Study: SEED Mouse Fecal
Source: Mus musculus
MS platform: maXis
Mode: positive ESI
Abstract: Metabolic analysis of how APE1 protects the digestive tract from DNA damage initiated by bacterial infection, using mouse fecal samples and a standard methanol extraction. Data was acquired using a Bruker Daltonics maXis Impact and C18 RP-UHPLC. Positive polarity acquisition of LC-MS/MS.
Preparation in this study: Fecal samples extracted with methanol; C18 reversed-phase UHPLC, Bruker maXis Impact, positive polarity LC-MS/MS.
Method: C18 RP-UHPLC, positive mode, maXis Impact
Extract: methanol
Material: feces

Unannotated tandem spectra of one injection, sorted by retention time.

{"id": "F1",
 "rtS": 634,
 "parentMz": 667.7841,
 "mz": [667.784, 123.040, 181.081, 197.076, 447.290, 195.097, 255.119, 193.083, 137.058, 329.156, 237.109, 496.332, 409.263, 380.242, 209.078, 211.093, 295.148, 323.144, 251.125, 505.332, 313.161, 438.288],
 "I": [1.000, 0.051, 0.039, 0.034, 0.029, 0.028, 0.027, 0.026, 0.025, 0.025, 0.024, 0.022, 0.021, 0.020, 0.020, 0.020, 0.020, 0.018, 0.017, 0.017, 0.017, 0.016]}

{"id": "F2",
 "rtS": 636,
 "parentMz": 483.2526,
 "mz": [123.041, 181.082, 209.077, 237.107, 295.149, 193.081, 223.092, 177.087, 179.067, 255.118, 195.096, 235.130, 137.056, 221.112, 481.261, 483.249, 121.063, 277.140, 197.079, 207.097, 251.122, 279.154],
 "I": [1.000, 0.550, 0.501, 0.499, 0.423, 0.345, 0.336, 0.330, 0.325, 0.304, 0.291, 0.274, 0.266, 0.262, 0.249, 0.241, 0.211, 0.208, 0.193, 0.193, 0.189, 0.182]}

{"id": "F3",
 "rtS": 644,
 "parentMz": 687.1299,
 "mz": [687.132, 123.041, 685.431, 329.153, 209.078, 255.120, 181.082, 685.575, 195.099, 137.057, 193.081, 197.077, 253.105, 385.181, 369.182, 223.093, 237.108, 311.145, 467.305, 183.062, 211.091, 381.186],
 "I": [1.000, 0.092, 0.067, 0.066, 0.058, 0.055, 0.047, 0.045, 0.043, 0.040, 0.040, 0.037, 0.033, 0.031, 0.029, 0.026, 0.025, 0.025, 0.025, 0.024, 0.023, 0.021]}

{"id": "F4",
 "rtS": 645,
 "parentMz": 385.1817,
 "mz": [255.118, 123.041, 183.062, 137.056, 181.082, 197.078, 237.105, 179.066, 195.097, 121.061, 209.077, 295.150, 253.103, 179.102, 138.064, 251.087, 223.094, 165.089, 383.204, 123.076, 256.122, 251.124],
 "I": [1.000, 0.599, 0.578, 0.392, 0.385, 0.360, 0.305, 0.284, 0.270, 0.213, 0.169, 0.148, 0.147, 0.142, 0.142, 0.130, 0.125, 0.123, 0.118, 0.117, 0.110, 0.101]}

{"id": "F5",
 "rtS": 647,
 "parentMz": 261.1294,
 "mz": [261.129, 133.062],
 "I": [1.000, 0.031]}

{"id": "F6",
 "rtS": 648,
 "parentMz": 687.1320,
 "mz": [687.132, 123.042, 685.435, 329.158, 137.056, 685.570, 195.098, 181.084, 197.077, 255.118, 467.308, 385.177, 409.264, 209.075, 389.249, 447.290, 237.108, 438.285, 496.333, 253.102, 621.415, 679.458],
 "I": [1.000, 0.037, 0.033, 0.026, 0.026, 0.025, 0.023, 0.023, 0.023, 0.023, 0.016, 0.016, 0.015, 0.015, 0.015, 0.015, 0.014, 0.014, 0.013, 0.013, 0.013, 0.013]}

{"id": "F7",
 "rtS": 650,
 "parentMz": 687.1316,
 "mz": [687.131, 123.041, 685.436, 329.154, 181.082, 685.570, 380.243, 137.057, 197.079, 255.118, 195.098, 438.287, 209.080, 369.185, 267.118, 295.151, 447.290, 385.182, 627.567, 311.143, 183.061, 237.109],
 "I": [1.000, 0.036, 0.035, 0.027, 0.025, 0.022, 0.020, 0.020, 0.017, 0.017, 0.016, 0.015, 0.015, 0.015, 0.014, 0.014, 0.014, 0.013, 0.013, 0.013, 0.013, 0.013]}

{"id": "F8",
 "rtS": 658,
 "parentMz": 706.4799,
 "mz": [706.480, 123.040, 329.156, 255.119, 181.084, 197.078, 137.057, 237.107, 209.079, 211.094, 385.184, 403.189, 438.285, 679.455, 409.263, 343.176, 387.193, 496.327, 221.112, 195.098, 467.304, 505.329],
 "I": [1.000, 0.051, 0.035, 0.031, 0.030, 0.030, 0.025, 0.025, 0.023, 0.021, 0.020, 0.020, 0.018, 0.017, 0.017, 0.016, 0.016, 0.015, 0.015, 0.015, 0.015, 0.014]}

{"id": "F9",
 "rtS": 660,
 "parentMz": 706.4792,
 "mz": [706.479, 123.041, 329.156, 409.266, 137.056, 181.082, 197.078, 403.192, 438.286, 209.076, 255.119, 496.329, 467.305, 195.099, 563.375, 237.108, 387.195, 389.244, 679.467, 117.091, 380.248, 385.182],
 "I": [1.000, 0.022, 0.021, 0.019, 0.019, 0.016, 0.016, 0.015, 0.015, 0.015, 0.015, 0.015, 0.015, 0.013, 0.011, 0.011, 0.011, 0.011, 0.011, 0.011, 0.011, 0.011]}

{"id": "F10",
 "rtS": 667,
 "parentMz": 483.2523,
 "mz": [123.041, 181.082, 237.109, 209.077, 197.078, 483.256, 481.274, 193.083, 481.246, 295.149, 195.099, 221.114, 251.126, 121.062, 137.056, 253.104, 177.088, 235.128, 351.177, 179.066, 223.093, 163.073],
 "I": [1.000, 0.772, 0.619, 0.512, 0.455, 0.424, 0.412, 0.397, 0.385, 0.363, 0.358, 0.343, 0.330, 0.329, 0.318, 0.307, 0.302, 0.294, 0.289, 0.280, 0.276, 0.251]}

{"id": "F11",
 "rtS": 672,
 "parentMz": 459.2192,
 "mz": [123.041, 255.119, 183.063, 269.135, 197.079, 181.083, 237.108, 137.058, 195.097, 457.348, 193.083, 223.095, 179.067, 251.125, 235.130, 329.156, 253.136, 221.114, 253.101, 267.119, 209.077, 121.061],
 "I": [1.000, 0.701, 0.444, 0.406, 0.377, 0.365, 0.302, 0.253, 0.248, 0.227, 0.208, 0.197, 0.196, 0.196, 0.178, 0.160, 0.154, 0.149, 0.147, 0.138, 0.133, 0.133]}

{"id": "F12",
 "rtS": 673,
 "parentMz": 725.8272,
 "mz": [725.827, 685.434, 686.439, 123.041, 197.077, 329.156, 438.284, 525.353, 193.081, 255.120, 117.090, 137.056, 251.124, 409.264, 237.109, 447.292, 496.330, 380.241, 369.185, 295.150, 403.191, 253.108],
 "I": [1.000, 0.078, 0.038, 0.029, 0.024, 0.022, 0.020, 0.019, 0.019, 0.018, 0.017, 0.017, 0.016, 0.016, 0.016, 0.016, 0.015, 0.015, 0.015, 0.015, 0.015, 0.014]}

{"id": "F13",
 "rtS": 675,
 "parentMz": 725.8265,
 "mz": [725.828, 685.435, 123.040, 686.433, 438.287, 255.117, 197.077, 409.265, 137.056, 496.328, 329.155, 467.311, 525.346, 209.079, 181.082, 295.152, 447.288, 193.081, 351.222, 341.155, 195.099, 237.108],
 "I": [1.000, 0.042, 0.025, 0.020, 0.020, 0.019, 0.017, 0.016, 0.015, 0.015, 0.014, 0.013, 0.012, 0.012, 0.012, 0.011, 0.011, 0.011, 0.010, 0.010, 0.010, 0.009]}

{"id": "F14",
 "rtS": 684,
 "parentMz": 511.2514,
 "mz": [123.041, 209.077, 181.083, 197.077, 137.056, 237.109, 267.119, 179.067, 251.126, 281.132, 223.093, 509.242, 195.098, 255.120, 235.128, 193.083, 256.261, 283.264, 177.089, 265.106, 211.091, 307.154],
 "I": [1.000, 0.638, 0.521, 0.468, 0.463, 0.392, 0.384, 0.382, 0.370, 0.325, 0.309, 0.309, 0.299, 0.269, 0.268, 0.263, 0.258, 0.242, 0.237, 0.237, 0.223, 0.217]}

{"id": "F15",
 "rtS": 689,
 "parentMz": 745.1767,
 "mz": [745.176, 197.078, 123.040, 181.082, 209.079, 385.181, 255.120, 137.058, 237.110, 467.313, 403.195, 387.200, 409.263, 211.095, 351.175, 743.620, 743.376, 351.221, 195.098, 329.154, 743.434, 325.161],
 "I": [1.000, 0.045, 0.042, 0.032, 0.027, 0.027, 0.023, 0.023, 0.021, 0.020, 0.020, 0.019, 0.019, 0.019, 0.017, 0.016, 0.016, 0.015, 0.014, 0.014, 0.013, 0.013]}

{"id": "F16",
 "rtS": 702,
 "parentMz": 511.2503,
 "mz": [123.042, 237.109, 209.076, 181.084, 193.083, 137.057, 197.077, 267.118, 223.094, 235.130, 325.163, 195.098, 253.103, 163.073, 179.067, 511.247, 509.267, 265.105, 211.094, 183.064, 249.110, 295.149],
 "I": [1.000, 0.599, 0.518, 0.444, 0.422, 0.416, 0.373, 0.368, 0.358, 0.326, 0.315, 0.305, 0.305, 0.288, 0.260, 0.244, 0.244, 0.236, 0.234, 0.227, 0.227, 0.223]}

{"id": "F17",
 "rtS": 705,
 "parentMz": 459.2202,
 "mz": [123.042, 255.120, 181.083, 137.056, 197.077, 183.061, 237.109, 138.062, 121.063, 223.093, 457.320, 165.052, 195.099, 251.120, 209.079, 457.237, 269.135, 211.095, 193.083, 235.130, 403.281, 456.343],
 "I": [1.000, 0.708, 0.617, 0.551, 0.529, 0.358, 0.358, 0.271, 0.247, 0.241, 0.236, 0.234, 0.227, 0.214, 0.206, 0.206, 0.203, 0.201, 0.196, 0.193, 0.172, 0.172]}

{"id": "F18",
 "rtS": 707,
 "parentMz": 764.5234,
 "mz": [764.524, 255.122, 123.041, 403.194, 195.100, 329.157, 197.078, 137.057, 387.202, 211.094, 385.188, 467.308, 271.117, 438.289, 311.146, 237.110, 505.334, 179.065, 409.264, 209.077, 213.109, 443.232],
 "I": [1.000, 0.031, 0.030, 0.022, 0.020, 0.018, 0.017, 0.017, 0.016, 0.015, 0.015, 0.015, 0.014, 0.013, 0.013, 0.012, 0.012, 0.012, 0.012, 0.012, 0.012, 0.011]}

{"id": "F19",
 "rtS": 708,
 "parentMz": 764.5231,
 "mz": [764.523, 123.041, 255.120, 197.078, 438.289, 181.083, 211.094, 387.196, 409.267, 403.194, 137.057, 329.159, 209.078, 525.352, 345.152, 157.119, 385.184, 195.101, 253.103, 179.067, 341.156, 496.328],
 "I": [1.000, 0.038, 0.030, 0.023, 0.019, 0.018, 0.018, 0.017, 0.016, 0.015, 0.015, 0.015, 0.015, 0.014, 0.012, 0.012, 0.012, 0.012, 0.011, 0.011, 0.011, 0.011]}

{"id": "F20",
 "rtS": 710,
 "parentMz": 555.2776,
 "mz": [123.041, 209.079, 195.099, 255.119, 181.084, 237.108, 197.078, 137.057, 251.124, 552.632, 313.162, 193.083, 267.120, 295.150, 183.062, 179.065, 553.262, 323.146, 253.104, 555.279, 235.130, 551.636],
 "I": [1.000, 0.423, 0.417, 0.408, 0.400, 0.371, 0.370, 0.369, 0.362, 0.318, 0.316, 0.293, 0.272, 0.265, 0.255, 0.248, 0.244, 0.243, 0.223, 0.220, 0.210, 0.195]}

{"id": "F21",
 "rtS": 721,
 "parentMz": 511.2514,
 "mz": [123.041, 209.078, 137.057, 509.266, 181.084, 195.097, 223.092, 193.084, 511.251, 197.079, 237.111, 256.263, 177.088, 255.122, 235.131, 295.151, 179.067, 251.090, 251.124, 267.119, 283.264, 221.113],
 "I": [1.000, 0.508, 0.412, 0.410, 0.335, 0.330, 0.322, 0.294, 0.285, 0.281, 0.274, 0.256, 0.253, 0.245, 0.245, 0.233, 0.232, 0.218, 0.212, 0.209, 0.205, 0.200]}

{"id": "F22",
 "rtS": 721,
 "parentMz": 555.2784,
 "mz": [123.041, 181.082, 237.108, 137.057, 197.079, 195.098, 193.082, 552.634, 553.300, 255.120, 221.114, 179.070, 251.125, 295.153, 209.077, 235.130, 211.095, 223.095, 277.139, 267.120, 425.211, 253.141],
 "I": [1.000, 0.656, 0.630, 0.538, 0.453, 0.417, 0.386, 0.371, 0.329, 0.308, 0.305, 0.292, 0.277, 0.276, 0.269, 0.266, 0.265, 0.249, 0.235, 0.229, 0.223, 0.220]}
